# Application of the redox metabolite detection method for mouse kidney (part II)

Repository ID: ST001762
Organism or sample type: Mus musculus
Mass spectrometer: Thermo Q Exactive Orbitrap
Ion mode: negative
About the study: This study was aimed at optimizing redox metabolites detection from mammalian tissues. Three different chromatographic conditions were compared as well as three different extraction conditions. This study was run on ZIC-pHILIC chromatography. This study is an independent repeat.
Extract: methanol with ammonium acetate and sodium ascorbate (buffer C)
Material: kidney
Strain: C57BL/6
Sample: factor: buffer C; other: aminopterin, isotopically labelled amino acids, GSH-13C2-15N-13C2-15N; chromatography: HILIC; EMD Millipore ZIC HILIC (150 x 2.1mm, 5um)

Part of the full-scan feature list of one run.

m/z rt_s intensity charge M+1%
227.993 531 3.8e5 - -
168.082 531 3.5e5 - -
437.163 531 3.5e5 - -
335.043 531 3.4e5 - -
382.063 531 2.7e5 - -
401.070 531 2.6e5 - -
261.150 531 2.0e5 - -
229.988 531 1.6e5 - -
347.043 531 1.5e5 - -
319.048 531 1.5e5 - -
306.077 531 1.2e5 - -
340.078 531 1.1e5 - -
304.079 531 1.1e5 - -
357.142 531 1.0e5 - -
228.064 531 9.3e4 - -
250.145 531 9.1e4 - -
472.582 531 8.9e4 - -
389.034 531 8.4e4 - -
265.020 532 1.1e5 - -
369.057 533 5.1e5 1 20
448.123 533 4.7e5 1 15
511.102 533 4.4e5 1 21
114.028 533 3.0e5 - -
193.024 533 3.0e5 - -
95.014 533 2.8e5 - -
292.013 533 2.4e5 - -
356.112 533 1.8e5 - -
88.988 533 1.8e5 - -
393.535 533 1.7e5 - -
253.002 533 1.5e5 - -
276.018 533 1.4e5 - -
227.052 533 1.3e5 - -
317.120 533 1.2e5 - -
299.102 533 1.1e5 - -
246.118 533 1.1e5 - -
346.128 534 4.2e5 - -
151.040 534 3.8e5 - -
386.123 534 3.2e5 - -
156.030 534 2.6e5 - -
264.161 534 2.1e5 - -
235.170 534 1.8e5 - -
394.064 534 1.4e5 - -
315.024 534 1.3e5 - -
386.067 535 3.7e5 1 9
131.035 536 7.1e5 - -
318.116 536 6.1e5 - -
429.113 536 5.2e5 - -
485.185 536 4.3e5 - -
472.057 536 3.2e5 - -
511.604 536 3.1e5 - -
551.131 536 3.1e5 - -
447.139 536 3.1e5 - -
644.270 536 2.9e5 - -
318.121 536 2.5e5 - -
256.083 536 2.3e5 - -
310.024 536 2.3e5 - -
233.155 536 2.3e5 - -
466.133 536 2.0e5 - -
630.144 536 1.7e5 - -
382.044 536 1.7e5 - -
254.989 536 1.7e5 - -
514.202 537 8.7e4 - -
376.138 537 8.5e4 - -
430.113 537 7.5e5 - -
174.962 537 7.0e5 - -
302.101 537 6.9e5 - -
388.169 537 6.4e5 - -
575.200 537 4.8e5 - -
418.149 537 3.7e5 - -
258.100 537 3.5e5 - -
488.072 537 2.8e5 - -
395.036 537 2.6e5 - -
352.084 537 2.4e5 - -
358.127 537 2.1e5 - -
405.116 537 2.1e5 - -
292.072 539 6.0e5 - -
300.085 539 5.6e5 - -
431.120 539 5.6e5 - -
227.202 539 4.4e5 - -
346.561 539 3.9e5 - -
250.039 539 2.7e5 - -
278.998 539 2.5e5 - -
661.221 539 2.3e5 - -
354.065 539 2.1e5 - -
432.159 540 1.2e5 - -
317.113 540 8.3e4 - -
91.022 540 7.8e5 - -
79.957 540 7.1e5 - -
96.970 540 6.6e5 - -
302.136 540 6.2e5 - -
383.552 540 5.0e5 - -
402.070 540 4.2e5 - -
350.020 540 2.2e5 - -
435.136 541 1.0e5 - -
576.203 541 8.4e4 - -
557.188 541 8.2e4 - -
353.096 541 7.4e5 1 34
165.019 541 5.6e5 - -
231.099 541 4.3e5 - -
695.131 541 3.7e5 - -
